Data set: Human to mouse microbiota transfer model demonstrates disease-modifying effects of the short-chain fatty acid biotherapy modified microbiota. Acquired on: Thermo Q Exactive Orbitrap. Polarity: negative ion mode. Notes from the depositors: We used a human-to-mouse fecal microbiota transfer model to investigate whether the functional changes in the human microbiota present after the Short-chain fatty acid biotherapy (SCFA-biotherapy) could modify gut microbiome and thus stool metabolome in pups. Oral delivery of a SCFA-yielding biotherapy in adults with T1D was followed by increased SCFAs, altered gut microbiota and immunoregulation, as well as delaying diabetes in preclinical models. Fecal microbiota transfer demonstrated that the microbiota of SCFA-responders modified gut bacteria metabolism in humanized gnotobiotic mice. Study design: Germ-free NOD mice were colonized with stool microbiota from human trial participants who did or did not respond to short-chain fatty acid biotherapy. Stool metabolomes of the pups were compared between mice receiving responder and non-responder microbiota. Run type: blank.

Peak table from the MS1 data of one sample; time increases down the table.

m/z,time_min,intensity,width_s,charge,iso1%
511.8092,5.83,3.5e4,43,-,-
818.7080,5.91,3.6e4,51,-,-
662.7610,5.95,3.3e4,86,-,-
353.8892,6.01,3.5e4,16,-,-
908.7003,6.03,3.4e4,57,-,-
373.8834,6.04,6.3e4,57,-,-
483.9461,6.04,4.4e4,72,-,-
389.8730,6.06,6.4e4,108,-,-
174.9858,6.06,3.4e4,13,-,-
458.8282,6.09,6.0e4,87,-,-
348.3869,6.12,4.3e4,21,-,-
102.9897,6.12,4.2e4,87,-,-
169.9285,6.14,3.5e4,143,-,-
734.7322,6.16,4.8e4,98,-,-
149.0605,6.16,4.1e4,22,-,-
242.1865,6.17,1.1e5,7,-,-
303.9025,6.17,8.6e4,94,-,-
100.9735,6.17,4.3e4,39,-,-
589.9100,6.19,3.5e4,138,-,-
824.7238,6.22,1.3e5,89,-,-
104.9868,6.22,1.1e5,59,-,-
375.8680,6.22,8.2e4,60,-,-
718.7592,6.22,7.1e4,84,-,-
180.0335,6.22,3.5e4,14,-,-
559.8121,6.22,3.4e4,44,-,-
397.8590,6.24,1.4e5,97,-,-
167.9315,6.24,1.1e5,148,-,-
540.8103,6.24,7.6e4,88,-,-
381.8684,6.24,4.4e4,10,-,-
640.7759,6.24,3.5e4,52,-,-
528.8041,6.24,3.3e4,27,-,-
229.9349,6.25,5.1e4,145,-,-
361.8678,6.25,4.3e4,10,-,-
442.8547,6.25,3.8e4,22,-,-
523.8179,6.25,3.6e4,20,-,-
930.6858,6.27,5.8e4,82,-,-
646.7771,6.27,4.1e4,45,-,-
628.7691,6.29,9.1e4,118,-,-
170.9586,6.29,5.3e4,52,-,-
435.8455,6.29,3.8e4,15,-,-
